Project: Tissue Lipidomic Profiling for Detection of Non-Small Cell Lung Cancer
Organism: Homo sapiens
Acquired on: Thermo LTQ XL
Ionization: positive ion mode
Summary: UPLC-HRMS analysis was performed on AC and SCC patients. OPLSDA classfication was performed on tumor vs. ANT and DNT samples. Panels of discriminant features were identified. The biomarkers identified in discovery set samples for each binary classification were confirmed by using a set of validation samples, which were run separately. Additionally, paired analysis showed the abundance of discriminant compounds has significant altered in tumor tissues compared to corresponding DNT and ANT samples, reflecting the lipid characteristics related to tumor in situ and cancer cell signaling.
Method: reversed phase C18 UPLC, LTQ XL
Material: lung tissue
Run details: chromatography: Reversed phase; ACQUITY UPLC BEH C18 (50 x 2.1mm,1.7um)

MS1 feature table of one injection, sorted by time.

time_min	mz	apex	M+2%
3.67	338.3434	6.1e6	2
3.67	355.3698	8.5e5	1
3.67	649.6646	5.5e5	6
3.67	697.6603	2.4e5	7
3.70	360.3251	3.8e5	2
3.72	675.7013	1.1e5	9
3.82	606.4516	1.4e5	4
3.86	580.4359	1.4e5	3
3.98	102.1277	1.7e5	-
4.03	642.4397	2.3e5	5
4.05	102.1277	1.7e5	-
4.09	488.3963	1.2e5	2
4.11	102.1277	2.0e5	-
4.29	102.1277	1.9e5	-
4.33	860.5485	1.1e5	8
4.38	650.4788	2.1e5	4
4.48	592.4725	4.4e5	3
4.48	102.1276	1.9e5	-
4.52	384.3490	2.9e5	-
4.52	566.4567	2.5e5	4
4.52	102.1278	1.8e5	-
4.54	836.5488	3.9e5	8
4.62	670.4712	6.1e5	8
4.64	538.4846	1.4e5	3
4.70	512.4690	3.2e5	3
4.74	429.3745	2.5e5	2
4.82	102.1277	1.8e5	-
4.82	391.2859	1.1e5	-
4.84	812.5488	5.6e5	8
4.86	752.5268	2.2e5	6
4.88	702.5107	1.9e5	5
4.93	828.5588	3.0e5	9
5.01	512.5057	3.0e6	6
5.01	366.3747	2.9e5	2
5.01	731.7428	2.6e5	6
5.03	788.5486	7.1e5	6
5.03	705.7270	3.9e5	7
5.03	102.1276	1.6e5	-
5.04	924.5652	2.7e5	9
5.04	719.5736	1.7e5	5
5.04	340.3588	1.2e5	1
5.06	679.7106	2.1e5	5
5.06	538.5211	1.8e5	3
5.12	677.6949	1.0e5	-
5.19	608.4678	2.5e5	4
5.21	804.5589	1.4e6	12
5.21	102.1276	1.6e5	-
5.25	102.1278	1.5e5	-
5.27	670.4713	2.2e5	6
5.29	728.5269	8.0e5	7
5.29	516.4278	6.2e5	3
5.34	900.5649	3.0e5	8
5.34	702.5104	1.3e5	-
5.34	814.5628	1.3e5	7
5.36	717.5580	2.0e5	4
5.41	778.5432	4.5e5	2
5.43	854.5749	2.2e6	14
5.43	838.5648	6.9e5	-
5.43	782.5640	2.1e5	-
5.43	121.1224	1.1e5	-
5.45	864.5783	1.2e5	10
5.54	812.5472	1.3e5	3
5.56	1210.8195	2.3e5	21
5.56	876.5635	1.7e5	8
5.63	675.5484	3.9e6	9
5.68	678.5110	3.4e6	8
5.68	840.5777	1.6e5	8
5.74	814.5641	4.7e5	6
5.76	729.5299	1.4e6	-
5.76	703.5696	5.5e5	-
5.80	701.5641	5.8e6	-
5.80	830.5750	5.4e6	15
5.80	754.5427	4.6e6	11
5.80	728.5268	3.2e6	-
5.80	788.5473	3.2e5	5
5.89	704.5267	3.5e6	9
5.89	1169.7199	1.2e5	-
5.92	856.5895	4.9e5	8
5.92	594.4881	3.1e5	3
5.93	698.5031	1.1e5	8
6.00	790.5638	1.4e6	8
6.00	900.5650	6.1e5	-
6.00	774.5682	1.7e5	7
6.00	764.5470	1.5e5	-
6.00	742.5403	1.3e5	8
6.07	730.5428	1.1e7	11
6.07	1460.0737	1.2e5	30
6.22	806.5746	3.4e7	14
6.22	832.5881	1.0e6	9
6.22	828.5527	2.0e5	-
6.22	788.5264	1.6e5	9
6.22	1153.7241	1.5e5	31
6.26	756.5587	1.5e7	12
6.26	806.6128	1.1e5	18
6.29	780.5588	1.2e7	-
6.29	783.5651	1.6e5	-
6.29	778.5395	1.3e5	65
6.41	102.1276	2.3e5	-
6.41	856.5871	1.5e5	-
6.49	689.5632	2.4e6	6
6.49	692.5260	7.7e5	5
6.53	782.5743	2.8e7	13
6.53	902.5810	2.0e6	7
6.53	876.5646	1.3e6	7
6.53	100.2882	1.0e5	-
6.60	832.5896	2.2e6	11
6.64	768.5587	1.1e6	8
6.64	764.5271	4.9e5	8
6.72	1194.8260	1.7e6	24
6.72	852.5647	1.6e6	10
6.72	718.5426	1.3e6	6
6.72	540.5370	9.4e5	4
6.72	794.5727	5.1e5	8
6.72	788.5460	2.4e5	9
6.72	704.5255	1.3e5	-
6.76	814.5618	2.2e5	5
6.76	738.5110	1.4e5	-
6.80	544.4588	1.5e5	-
6.84	719.5737	2.3e6	6
6.84	1227.7611	1.2e5	27
6.87	758.5640	1.9e6	1
6.87	878.5807	1.9e6	8
6.87	790.5774	2.7e5	-
6.87	842.5925	1.1e5	-
6.95	744.5589	2.1e6	7
6.95	730.5428	1.9e6	7
6.99	806.5750	1.4e7	-
6.99	740.5267	3.2e5	7
7.11	832.5898	3.6e6	14
7.11	858.6058	2.3e6	11
7.11	770.5742	9.2e5	6
7.11	764.5486	6.7e5	5
7.11	760.5155	1.9e5	6
7.15	792.5945	1.1e6	7
7.15	790.5648	8.2e5	-
7.19	510.4899	8.7e5	3
7.22	1024.6819	1.2e5	16
7.26	750.5679	5.7e5	5
7.26	766.5760	1.7e5	7
7.34	1412.0776	1.4e6	27
7.34	536.5053	1.3e5	-
7.34	792.5766	1.2e5	-
7.38	706.5424	1.8e7	10
7.38	1409.1150	1.7e6	25
7.38	1406.1495	5.7e5	27
7.42	703.5803	2.9e7	11
7.42	706.5716	1.4e5	-
7.46	1488.1087	9.7e5	33
7.46	1485.1445	7.3e5	36
7.46	1438.0895	2.8e5	36
7.46	1435.1258	2.0e5	33
7.50	764.5259	1.8e5	7
7.50	782.6070	1.8e5	-
7.50	782.5328	1.3e5	17
7.57	782.5747	3.8e7	14
7.57	173.7965	1.6e5	-
7.57	173.9079	1.5e5	-
7.61	782.5505	2.0e5	11
7.61	862.6265	1.1e5	15
7.65	729.5950	1.7e5	-
7.69	808.5893	1.4e7	13
7.69	790.5391	1.1e5	-
7.72	732.5948	1.1e5	20
7.76	732.5586	2.7e7	11
7.76	1464.1081	1.2e6	28
7.76	790.5763	3.3e5	-
7.80	1490.1254	2.3e6	30
7.80	834.6048	1.8e6	9
7.80	165.5723	1.2e5	-
7.84	758.5088	1.2e5	17
7.88	758.6020	2.8e5	11
7.88	758.5456	2.8e5	14
7.91	758.5747	4.5e7	12
7.91	168.4631	3.4e5	-
7.91	168.5745	3.1e5	-
7.91	168.6859	1.2e5	-
7.95	758.6105	2.6e5	12
7.95	758.5347	2.3e5	12
7.99	758.6382	1.4e5	14
7.99	758.6198	1.3e5	-
7.99	758.5220	1.2e5	-
8.07	171.3537	1.8e5	-
8.07	171.4652	1.5e5	-
8.11	784.5892	2.7e7	13
8.11	700.5753	3.4e5	8
8.11	1498.0895	3.0e5	-
8.14	740.5274	3.2e6	7
8.14	784.6206	1.3e5	12
8.14	784.5575	1.2e5	15
8.18	836.5462	4.2e5	7
8.22	818.6086	7.1e5	9
8.26	705.5948	7.1e6	9
8.26	766.5453	3.8e6	8
8.26	854.5790	6.3e5	7
8.26	796.5873	3.3e5	-
8.26	860.6188	2.3e5	15
8.30	808.5894	2.5e6	-
8.30	524.5051	1.0e5	-
8.34	904.5969	4.1e6	11
8.34	610.1865	4.2e5	19
8.34	100.5122	2.2e5	-
8.34	690.5461	1.6e5	6
8.34	766.5998	1.2e5	-
8.34	100.6237	1.1e5	-
8.45	766.5780	1.1e7	11
8.45	748.5322	1.7e6	7
8.45	100.5122	2.4e5	-
8.45	740.5466	1.4e5	-
8.49	1486.1255	1.0e5	43
8.53	720.5580	7.9e6	10
8.53	792.5935	2.0e6	8
8.56	774.5467	2.5e5	8
8.56	784.5597	1.1e5	-
8.60	717.5944	1.4e6	5
8.64	810.6046	6.9e6	12
8.64	716.5271	1.5e6	5
8.68	746.5739	5.0e6	10
8.68	796.5898	3.1e6	8
8.68	742.5431	2.8e6	7
8.68	692.5619	4.1e5	5
8.68	822.6019	1.7e5	10
8.72	766.5649	5.4e5	-
8.72	716.5616	4.0e5	-
8.72	762.5324	2.9e5	-
8.72	818.6065	1.7e5	-
8.76	886.6346	3.1e5	13
8.87	768.5954	1.5e7	13
8.87	880.5961	1.4e6	9
8.91	794.6106	1.8e7	14
8.91	680.4841	3.3e6	7
8.91	812.5479	2.1e6	7
8.91	742.5789	1.8e6	6
8.91	663.4567	4.7e5	6
8.91	838.5619	3.5e5	10
8.91	1342.9303	1.8e5	39
8.91	768.6286	1.0e5	-
9.02	766.5431	1.9e5	-
9.06	718.5788	6.5e5	-
9.06	792.5794	3.8e5	-
9.10	772.5900	3.8e6	9
9.10	820.6249	9.2e5	9
9.14	810.6059	1.4e7	14
9.14	834.6054	4.6e6	-
9.14	798.6041	2.1e5	9
9.18	780.5932	1.6e5	11
9.26	724.5322	9.5e6	10
9.26	1448.0555	7.6e5	29
9.29	836.6191	3.0e6	9
9.33	750.5473	5.0e6	11
9.33	744.5944	3.3e6	9
9.33	1474.0710	6.6e5	32
9.33	768.5575	3.8e5	7
9.45	770.6095	2.5e6	7
9.45	754.5401	1.7e5	-
9.49	538.5214	9.7e6	6
9.49	788.5478	2.2e6	7
9.49	1076.0378	1.5e6	20
9.49	768.5933	1.1e6	1
9.49	520.5105	6.7e5	3
9.49	862.6348	4.0e5	13
9.49	1098.0174	3.4e5	25
9.49	776.5609	1.9e5	8
9.49	560.5023	1.1e5	-
9.53	906.6090	2.1e5	9
9.56	1484.1087	1.7e5	44
9.68	734.5307	1.3e5	-
9.72	734.5744	6.8e7	11
9.72	1468.1410	9.8e6	40
9.72	163.1295	6.0e5	-
9.72	163.2409	5.3e5	-
9.72	163.3523	2.1e5	-
9.72	735.6122	1.3e5	-
9.75	734.5201	1.3e5	16
9.87	1494.1568	6.1e6	37
9.87	734.6033	3.9e5	-
9.87	166.0202	3.4e5	-
9.87	166.1316	3.1e5	-
9.91	760.6118	2.6e5	13
9.91	760.5554	2.3e5	11
9.91	761.5562	1.0e5	-
9.94	760.5633	2.0e5	13
9.98	792.5551	1.6e5	-
9.98	760.6351	1.2e5	-
10.02	760.5894	3.7e7	12
10.02	810.6047	1.6e7	-
10.02	731.6107	9.1e5	9
10.02	836.6183	4.7e5	12
10.02	813.6107	2.5e5	-
10.02	815.5631	1.4e5	-
10.02	168.9108	1.2e5	-
10.05	768.5548	1.7e5	-
10.08	794.5712	1.8e5	13
10.10	783.6400	1.1e5	-
10.10	738.5458	1.1e5	13
10.18	782.6095	1.6e5	-
10.18	757.6259	1.4e5	8
10.20	750.5473	3.2e5	6
10.20	814.5603	2.8e5	-
10.20	809.6548	2.2e5	-
10.20	932.6237	1.4e5	-
10.21	794.6083	8.8e5	5
10.27	812.6186	5.0e6	11
10.29	726.5465	2.6e5	-
10.32	174.8037	1.5e5	-
10.35	786.5695	2.5e5	-
10.35	786.5333	1.0e5	-
10.38	786.5447	1.2e5	-
10.38	786.6701	1.1e5	16
10.39	786.6289	2.8e5	-
10.39	174.8038	2.1e5	-
10.44	786.6057	5.3e7	13
10.44	174.8036	2.6e5	-
10.44	174.6923	2.6e5	-
10.47	684.2052	3.6e5	25
10.47	786.6413	2.7e5	13
10.53	786.5571	1.2e5	-
10.54	738.5464	4.4e5	8
10.54	692.5245	1.9e5	6
10.54	787.6299	1.9e5	-
10.54	787.5771	1.5e5	-
10.56	840.5782	1.4e6	8
10.56	540.5361	1.3e5	-
10.62	748.5894	3.6e6	-
10.62	809.6539	1.1e5	-
10.71	718.5423	2.3e6	6
10.72	768.5586	1.5e7	12
10.72	796.6246	2.9e6	-
10.72	794.5717	6.1e5	8
10.72	820.6240	4.4e5	-
10.72	1486.0902	3.7e5	44
10.72	750.5948	3.4e5	-
10.80	797.6279	1.4e6	-
10.80	822.6404	1.3e6	9
10.84	745.5614	1.1e6	-
10.86	884.6150	1.1e5	-
10.93	882.6116	1.4e6	-
10.93	733.6256	6.6e5	7
10.93	552.5366	1.8e5	-
10.95	718.5787	8.6e6	10
10.95	836.6202	7.2e5	-
11.01	776.5632	1.4e6	6
11.03	794.6097	2.9e6	-
11.10	752.5629	3.9e6	9
11.12	812.6209	1.3e7	14
11.12	744.5927	1.8e6	6
11.19	748.5897	6.8e6	10
11.27	744.5602	3.2e6	7
11.27	778.5777	4.8e5	-
11.28	774.6050	3.7e6	9
11.28	838.6351	7.8e5	10
11.28	634.5431	5.4e5	5
11.28	745.6236	1.5e5	-
11.33	794.5936	3.6e5	-
11.33	824.6179	1.3e5	-
11.38	660.5588	3.6e5	5
11.41	864.6492	1.3e5	12
11.41	746.5784	1.1e5	-
11.42	790.5640	4.7e6	10
11.44	720.5948	1.3e7	10
11.44	746.6101	1.2e7	11
11.45	822.6412	1.5e6	9
11.45	1466.1933	1.8e5	33
11.50	749.6156	1.3e5	-
11.63	796.6258	7.8e6	13
11.71	771.6121	1.3e5	-
11.76	772.6258	1.8e6	9
11.76	848.6573	1.4e6	9
11.76	770.6090	3.4e5	-
11.76	816.5767	1.3e5	-
11.76	121.1223	1.2e5	-
11.77	794.5737	3.1e5	-
11.84	795.5758	1.0e5	-
11.90	800.6191	2.5e5	9
11.90	864.6498	1.5e5	13
11.96	770.5737	1.3e6	7
11.98	752.5637	9.0e6	12
11.98	838.6371	7.2e6	15
11.98	778.5783	9.9e5	8
11.98	611.5464	4.5e5	-
12.06	610.5433	1.1e6	-
12.10	1454.1010	2.1e5	37
12.15	702.5471	1.7e6	7
12.17	636.5593	1.2e6	-
12.18	812.6198	2.5e5	-
12.25	772.6258	1.6e6	9
12.25	637.5623	5.0e5	-
12.25	732.5574	1.2e5	-
12.25	813.6223	1.1e5	-
12.25	804.5927	1.0e5	10
12.28	102.1276	1.2e5	-
12.31	384.3488	2.0e5	-
12.42	734.6087	1.6e5	-
12.42	102.1276	1.3e5	-
12.45	824.6558	1.3e5	10
12.52	566.5530	9.3e5	5
12.52	785.6577	8.3e5	7
12.52	754.5797	4.0e5	5
12.62	728.5630	5.3e5	-
12.66	864.6493	1.3e5	17
12.68	762.6413	1.5e5	13
